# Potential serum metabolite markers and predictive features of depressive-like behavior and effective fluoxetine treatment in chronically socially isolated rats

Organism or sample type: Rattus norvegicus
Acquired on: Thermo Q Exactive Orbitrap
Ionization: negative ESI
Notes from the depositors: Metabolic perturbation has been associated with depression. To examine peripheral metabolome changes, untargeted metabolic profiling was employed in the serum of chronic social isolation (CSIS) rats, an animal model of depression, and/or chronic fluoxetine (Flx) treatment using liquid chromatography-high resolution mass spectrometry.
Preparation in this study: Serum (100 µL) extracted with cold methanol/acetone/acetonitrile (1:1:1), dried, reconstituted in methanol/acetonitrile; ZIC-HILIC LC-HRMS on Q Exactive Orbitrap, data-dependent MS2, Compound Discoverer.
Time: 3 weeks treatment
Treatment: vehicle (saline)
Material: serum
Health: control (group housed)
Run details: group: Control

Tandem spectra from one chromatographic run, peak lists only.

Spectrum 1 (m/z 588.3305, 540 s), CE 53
(59.0137, 83)
(78.9594, 955)
(91.9764, 133)
(152.9975, 63)
(168.0444, 46)
(303.2323, 79)
(304.2365, 91)
(516.2827, 53)
(529.3132, 999)

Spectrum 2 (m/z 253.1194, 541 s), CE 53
(66.0349, 469)
(94.0307, 999)
(124.0418, 387)
(209.1538, 21)
(253.1198, 375)

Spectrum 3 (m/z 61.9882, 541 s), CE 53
(61.9882, 999)

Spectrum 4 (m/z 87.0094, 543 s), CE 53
(67.6478, 242)
(75.8991, 231)
(77.8551, 294)
(87.0096, 999)

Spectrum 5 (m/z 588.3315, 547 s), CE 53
(59.0138, 45)
(61.9239, 17)
(78.9594, 999)
(80.9638, 52)
(91.9725, 38)
(91.9775, 23)
(96.9705, 25)
(152.9974, 49)
(168.0444, 24)
(224.0702, 35)
(305.2479, 127)
(529.3121, 27)
(530.3192, 507)
(569.7959, 21)

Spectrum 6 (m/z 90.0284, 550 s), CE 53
(50.0629, 33)
(59.0013, 36)
(60.9969, 35)
(90.0284, 999)

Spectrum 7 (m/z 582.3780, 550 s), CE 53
(73.0677, 147)
(78.9595, 999)
(297.2797, 767)
(311.0163, 165)
(522.3541, 577)
(582.3754, 636)

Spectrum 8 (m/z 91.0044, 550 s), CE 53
(52.2094, 906)
(69.8167, 863)
(80.8431, 931)
(89.4477, 999)

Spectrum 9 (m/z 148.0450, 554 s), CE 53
(60.1713, 361)
(62.4376, 371)
(67.6596, 486)
(77.5233, 379)
(81.8853, 471)
(91.9762, 999)
(148.0455, 747)

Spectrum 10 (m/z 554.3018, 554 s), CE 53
(74.8812, 42)
(78.9593, 999)
(91.9713, 49)
(91.9765, 104)
(109.1180, 40)
(160.1469, 37)
(168.0439, 44)
(269.2495, 79)
(270.2527, 113)
(279.2336, 123)
(280.2362, 387)
(313.6582, 47)
(387.2231, 41)
(495.3323, 67)
(505.3134, 533)

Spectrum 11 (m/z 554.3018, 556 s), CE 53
(58.9312, 17)
(78.9594, 999)
(91.9749, 23)
(135.0694, 19)
(152.9970, 30)
(153.9044, 22)
(168.0443, 49)
(224.0694, 28)
(279.2332, 397)
(280.2350, 25)
(281.2489, 309)
(338.3408, 21)
(387.4761, 20)
(504.3095, 364)
(506.3231, 244)
(532.3757, 22)

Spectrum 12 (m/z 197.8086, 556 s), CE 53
(66.9757, 10)
(87.9861, 11)
(91.9740, 18)
(160.8432, 380)
(162.8402, 999)
(197.8087, 379)

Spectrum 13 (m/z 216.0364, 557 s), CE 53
(62.5284, 798)
(77.1789, 887)
(113.3380, 999)

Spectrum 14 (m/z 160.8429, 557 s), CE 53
(68.7696, 24)
(73.0294, 23)
(76.2958, 21)
(80.7478, 25)
(91.9746, 79)
(110.7666, 24)
(160.8433, 999)

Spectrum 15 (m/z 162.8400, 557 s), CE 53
(55.0534, 17)
(75.0560, 21)
(124.1474, 18)
(162.8403, 999)

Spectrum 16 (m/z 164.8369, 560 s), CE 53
(91.9730, 47)
(110.1245, 21)
(131.8239, 20)
(164.8371, 999)

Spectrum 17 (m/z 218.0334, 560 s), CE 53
(91.9754, 999)
(149.1776, 303)
(162.1617, 310)
(208.9311, 349)

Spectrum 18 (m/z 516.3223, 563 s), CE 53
(78.9595, 999)
(96.9706, 12)
(168.0442, 74)
(241.2179, 95)
(377.2473, 68)
(466.3380, 126)
(516.3288, 128)

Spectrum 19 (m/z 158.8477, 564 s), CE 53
(58.0336, 70)
(62.0551, 69)
(80.9296, 62)
(84.0328, 65)
(158.8478, 999)

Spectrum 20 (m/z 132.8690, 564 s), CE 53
(53.9324, 51)
(71.0140, 295)
(72.9935, 89)
(115.0050, 337)
(132.8692, 999)

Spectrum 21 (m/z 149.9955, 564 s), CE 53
(51.8122, 404)
(60.2506, 419)
(61.6592, 436)
(65.2442, 456)
(80.6107, 508)
(90.6797, 457)
(91.9768, 999)
(103.8882, 482)
(105.7328, 524)
(133.7421, 493)
(149.9958, 876)

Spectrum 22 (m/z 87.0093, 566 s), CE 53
(51.8108, 200)
(66.5301, 255)
(75.4745, 228)
(77.1781, 236)
(87.0095, 999)

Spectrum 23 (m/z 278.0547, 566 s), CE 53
(56.1404, 719)
(59.7432, 679)
(63.3194, 777)
(115.3901, 999)
(137.6837, 787)
(195.1610, 910)
(206.6515, 854)
(235.0346, 884)

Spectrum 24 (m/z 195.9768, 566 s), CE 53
(51.0698, 13)
(55.9963, 14)
(55.9994, 13)
(70.9462, 51)
(72.9433, 33)
(158.8475, 25)
(160.8432, 999)

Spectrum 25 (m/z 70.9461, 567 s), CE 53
(50.9188, 999)
(51.2367, 846)
(53.2626, 848)
(57.7014, 897)
(66.6975, 997)

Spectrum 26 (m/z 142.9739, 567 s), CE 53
(66.5427, 302)
(68.3948, 327)
(70.9461, 402)
(72.9434, 720)
(77.2103, 358)
(91.9741, 999)
(101.4757, 345)
(107.5152, 349)

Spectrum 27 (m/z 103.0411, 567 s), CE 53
(57.0344, 531)
(59.0137, 999)
(73.0296, 517)
(103.0412, 782)

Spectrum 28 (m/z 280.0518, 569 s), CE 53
(58.9406, 642)
(91.9726, 930)
(91.9775, 999)
(280.0502, 736)

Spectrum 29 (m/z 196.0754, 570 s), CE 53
(59.0137, 25)
(70.9460, 13)
(72.9432, 22)
(146.0835, 36)
(158.8482, 20)
(160.8432, 999)

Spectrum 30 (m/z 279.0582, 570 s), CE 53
(51.6288, 352)
(55.8313, 427)
(64.4859, 438)
(68.5162, 415)
(75.1520, 410)
(79.3766, 530)
(91.9726, 999)
(91.9779, 936)
(152.0208, 510)
(158.4028, 489)

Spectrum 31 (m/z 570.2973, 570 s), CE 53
(78.9594, 999)
(171.1043, 174)
(275.8445, 90)
(277.2177, 258)
(295.2272, 141)
(315.1121, 96)
(319.9462, 100)
(349.3376, 94)
(520.3057, 390)
(570.3016, 545)

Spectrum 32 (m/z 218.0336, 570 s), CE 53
(83.9902, 219)
(112.9509, 184)
(157.0784, 999)
(158.8786, 214)

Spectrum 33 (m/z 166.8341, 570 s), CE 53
(63.1040, 114)
(68.2898, 109)
(73.8385, 114)
(75.7762, 124)
(93.5468, 118)
(101.7185, 136)
(124.0871, 129)
(166.8340, 999)

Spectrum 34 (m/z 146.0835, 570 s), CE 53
(59.0137, 999)
(128.7757, 32)
(128.8389, 39)
(146.0837, 152)

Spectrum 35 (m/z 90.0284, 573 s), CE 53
(65.5942, 47)
(68.1965, 49)
(68.4190, 44)
(71.8751, 49)
(75.4515, 48)
(78.4721, 50)
(90.0285, 999)

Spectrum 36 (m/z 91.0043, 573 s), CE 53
(60.9581, 942)
(62.8250, 912)
(68.3256, 923)
(76.4818, 999)

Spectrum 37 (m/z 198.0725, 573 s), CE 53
(59.0137, 53)
(64.8818, 14)
(114.1105, 18)
(128.1018, 17)
(146.0836, 75)
(160.8432, 387)
(162.8402, 999)

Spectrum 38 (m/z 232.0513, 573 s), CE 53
(51.5097, 778)
(56.8728, 706)
(59.8749, 638)
(60.4851, 703)
(66.1221, 769)
(69.1344, 897)
(69.8872, 760)
(72.6032, 843)
(73.4765, 945)
(74.8259, 904)
(75.8684, 753)
(202.7924, 999)

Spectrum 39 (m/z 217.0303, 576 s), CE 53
(59.0137, 348)
(60.9137, 258)
(71.0138, 259)
(217.0307, 999)

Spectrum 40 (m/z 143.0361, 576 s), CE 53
(52.9999, 351)
(69.0348, 544)
(71.0142, 999)
(84.0831, 412)
(85.0300, 695)
(143.0362, 618)

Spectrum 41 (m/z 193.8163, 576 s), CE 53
(70.9462, 103)
(91.9755, 220)
(123.0285, 103)
(146.1255, 127)
(158.8479, 999)
(193.8162, 386)

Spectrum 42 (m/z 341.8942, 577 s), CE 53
(91.9744, 999)
(141.9172, 385)
(266.0005, 453)
(313.0821, 439)
(334.0442, 382)

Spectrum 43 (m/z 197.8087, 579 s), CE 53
(57.3770, 12)
(128.6664, 13)
(160.8432, 410)
(162.8403, 999)
(172.6479, 18)
(188.5225, 17)
(197.8087, 492)

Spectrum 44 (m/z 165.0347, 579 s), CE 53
(65.9040, 10)
(68.7161, 11)
(79.9577, 964)
(80.9655, 115)
(94.8735, 12)
(94.9815, 18)
(98.4488, 12)
(106.9821, 155)
(124.0086, 48)
(127.4389, 10)
(165.0348, 999)

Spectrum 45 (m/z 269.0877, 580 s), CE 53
(89.0254, 999)
(99.0687, 703)
(169.0871, 826)
(251.8294, 765)

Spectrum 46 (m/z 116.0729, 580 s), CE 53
(62.6165, 68)
(66.4829, 70)
(85.0083, 80)
(91.9734, 133)
(99.8288, 82)
(110.5045, 95)
(116.0729, 999)

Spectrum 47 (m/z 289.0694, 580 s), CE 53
(116.9333, 840)
(221.7652, 999)
(229.2021, 894)
(246.8408, 917)

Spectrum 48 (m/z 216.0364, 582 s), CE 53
(78.0086, 389)
(110.9581, 527)
(159.1867, 441)
(216.0366, 999)

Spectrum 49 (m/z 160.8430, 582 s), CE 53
(57.0343, 7)
(59.0136, 19)
(71.0140, 17)
(73.0297, 10)
(73.9059, 6)
(84.8715, 6)
(85.0302, 16)
(160.8433, 999)

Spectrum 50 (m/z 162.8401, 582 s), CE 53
(91.9746, 8)
(162.8403, 999)

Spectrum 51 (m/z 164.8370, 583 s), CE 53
(60.1860, 6)
(79.9578, 206)
(80.9657, 18)
(106.9820, 28)
(111.9873, 8)
(139.2385, 7)
(164.8372, 999)

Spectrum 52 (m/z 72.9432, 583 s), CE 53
(62.3309, 801)
(67.5071, 810)
(67.8285, 999)

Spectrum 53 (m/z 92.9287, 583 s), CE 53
(58.7345, 135)
(62.8999, 154)
(69.2711, 146)
(92.9289, 999)

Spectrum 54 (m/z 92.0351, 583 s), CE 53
(52.0155, 119)
(58.1156, 132)
(64.7605, 143)
(83.3061, 137)
(83.4385, 129)
(92.0353, 999)

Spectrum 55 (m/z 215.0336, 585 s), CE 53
(52.0720, 382)
(108.0690, 486)
(149.9997, 489)
(177.2008, 467)
(186.0561, 452)
(215.0327, 999)

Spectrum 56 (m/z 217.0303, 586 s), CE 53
(55.9418, 739)
(66.2176, 738)
(77.1074, 710)
(98.1078, 761)
(105.2039, 999)
(117.7943, 758)
(134.2959, 893)
(190.3617, 903)

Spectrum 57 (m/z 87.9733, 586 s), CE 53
(50.2176, 926)
(61.0890, 999)

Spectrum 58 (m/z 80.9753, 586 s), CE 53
(59.1792, 873)
(65.5982, 999)

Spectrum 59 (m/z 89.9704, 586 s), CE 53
(57.9609, 742)
(59.9267, 859)
(69.1654, 884)
(80.1321, 846)
(86.1605, 999)

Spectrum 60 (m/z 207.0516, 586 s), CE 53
(50.6879, 481)
(53.1843, 519)
(67.5839, 500)
(91.9752, 999)
(97.0956, 575)

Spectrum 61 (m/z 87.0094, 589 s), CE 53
(76.8027, 148)
(79.8770, 148)
(87.0093, 999)

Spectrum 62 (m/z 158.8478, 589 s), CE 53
(91.9741, 343)
(111.9367, 120)
(112.0172, 130)
(158.8476, 999)

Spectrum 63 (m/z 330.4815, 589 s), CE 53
(72.9433, 999)
(89.9754, 466)
(91.9738, 950)
(121.8695, 507)
